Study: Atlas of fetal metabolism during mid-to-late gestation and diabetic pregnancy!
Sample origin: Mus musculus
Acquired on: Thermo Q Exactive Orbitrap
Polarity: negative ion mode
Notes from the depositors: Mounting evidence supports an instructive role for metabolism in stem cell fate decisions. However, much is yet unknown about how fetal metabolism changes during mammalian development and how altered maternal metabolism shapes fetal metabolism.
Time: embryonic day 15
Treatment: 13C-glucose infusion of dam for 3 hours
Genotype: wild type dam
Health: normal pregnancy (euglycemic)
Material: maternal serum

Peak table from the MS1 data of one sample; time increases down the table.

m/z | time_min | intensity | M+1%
196.9515 | 10.50 | 4.4e4 | -
256.8889 | 10.50 | 4.1e4 | -
217.9075 | 10.50 | 3.9e4 | -
436.8191 | 10.50 | 3.8e4 | -
316.8796 | 10.50 | 3.6e4 | -
196.9951 | 10.50 | 3.4e4 | -
623.9301 | 10.50 | 3.2e4 | -
175.9357 | 10.50 | 3.1e4 | -
368.0070 | 10.50 | 3.0e4 | -
315.8744 | 10.50 | 2.9e4 | -
186.1126 | 10.50 | 2.5e4 | -
156.0650 | 10.50 | 2.5e4 | -
276.8747 | 10.50 | 2.2e4 | -
199.0962 | 10.50 | 2.0e4 | -
220.1456 | 10.50 | 1.8e4 | -
226.9525 | 10.50 | 1.6e4 | -
180.0651 | 10.50 | 1.5e4 | -
336.8572 | 10.56 | 4.0e5 | -
96.9477 | 10.56 | 2.9e5 | -
258.9906 | 10.56 | 2.4e5 | 10
232.8819 | 10.56 | 1.8e5 | -
183.0282 | 10.56 | 1.3e5 | -
456.8055 | 10.56 | 9.0e4 | -
352.8310 | 10.56 | 7.3e4 | -
338.8527 | 10.56 | 5.9e4 | -
232.9749 | 10.56 | 5.1e4 | -
93.0161 | 10.56 | 4.2e4 | -
185.0262 | 10.56 | 3.8e4 | -
161.0439 | 10.56 | 3.6e4 | -
525.9613 | 10.56 | 3.4e4 | -
352.8696 | 10.56 | 3.3e4 | -
374.8517 | 10.56 | 2.9e4 | -
367.0085 | 10.56 | 2.8e4 | -
216.9927 | 10.56 | 2.3e4 | -
246.9604 | 10.56 | 2.2e4 | -
216.9429 | 10.56 | 2.1e4 | -
182.9418 | 10.56 | 2.1e4 | -
95.0034 | 10.56 | 2.1e4 | -
176.0178 | 10.62 | 4.1e5 | -
131.0243 | 10.62 | 2.6e5 | -
308.0466 | 10.62 | 1.3e5 | -
132.0277 | 10.62 | 1.1e5 | -
177.0214 | 10.62 | 9.3e4 | -
238.8901 | 10.62 | 7.8e4 | -
86.0311 | 10.62 | 7.8e4 | -
94.9914 | 10.62 | 5.1e4 | -
184.9878 | 10.62 | 3.5e4 | -
488.9519 | 10.62 | 2.6e4 | -
288.9858 | 10.68 | 5.6e5 | 25
85.0278 | 10.68 | 3.4e5 | -
172.9819 | 10.68 | 5.6e4 | -
357.0808 | 10.68 | 4.5e4 | -
172.9456 | 10.68 | 3.6e4 | -
128.0701 | 10.68 | 3.4e4 | -
87.0345 | 10.68 | 2.6e4 | -
89.0411 | 10.68 | 2.2e4 | -
190.9461 | 10.73 | 5.5e5 | 23
310.9677 | 10.73 | 5.0e5 | 23
372.9688 | 10.73 | 1.8e5 | 26
171.1012 | 10.73 | 4.0e4 | -
205.1583 | 10.73 | 2.5e4 | -
119.0333 | 10.73 | 1.9e4 | -
141.0903 | 10.73 | 1.5e4 | -
294.9919 | 10.78 | 4.5e5 | 27
217.0142 | 10.78 | 1.9e5 | -
503.0034 | 10.78 | 1.7e5 | 46
88.0103 | 10.78 | 1.5e5 | -
114.0171 | 10.78 | 1.5e5 | -
147.0281 | 10.78 | 1.3e5 | -
406.9905 | 10.78 | 1.2e5 | -
182.8985 | 10.78 | 1.1e5 | -
182.9693 | 10.78 | 8.1e4 | -
407.9933 | 10.78 | 6.5e4 | -
425.0011 | 10.78 | 6.5e4 | -
84.0200 | 10.78 | 6.3e4 | -
330.9510 | 10.78 | 5.7e4 | -
218.0179 | 10.78 | 5.4e4 | -
423.0074 | 10.78 | 5.4e4 | -
199.1688 | 10.78 | 5.3e4 | -
616.1130 | 10.78 | 4.8e4 | -
154.9968 | 10.78 | 4.7e4 | -
128.0098 | 10.78 | 4.6e4 | -
130.9969 | 10.78 | 4.6e4 | -
89.0137 | 10.78 | 4.1e4 | -
500.0818 | 10.78 | 4.0e4 | -
184.8946 | 10.78 | 4.0e4 | -
312.9409 | 10.78 | 4.0e4 | -
374.9577 | 10.78 | 3.8e4 | -
232.9866 | 10.78 | 3.4e4 | -
216.0102 | 10.78 | 3.4e4 | -
288.9949 | 10.78 | 3.4e4 | -
389.0587 | 10.78 | 3.2e4 | -
619.9888 | 10.78 | 2.9e4 | -
298.0018 | 10.78 | 2.6e4 | -
131.0697 | 10.78 | 2.6e4 | -
267.9609 | 10.78 | 2.6e4 | -
169.0857 | 10.78 | 2.3e4 | -
505.0907 | 10.78 | 2.1e4 | -
113.0591 | 10.78 | 1.8e4 | -
408.0366 | 10.84 | 3.6e5 | 45
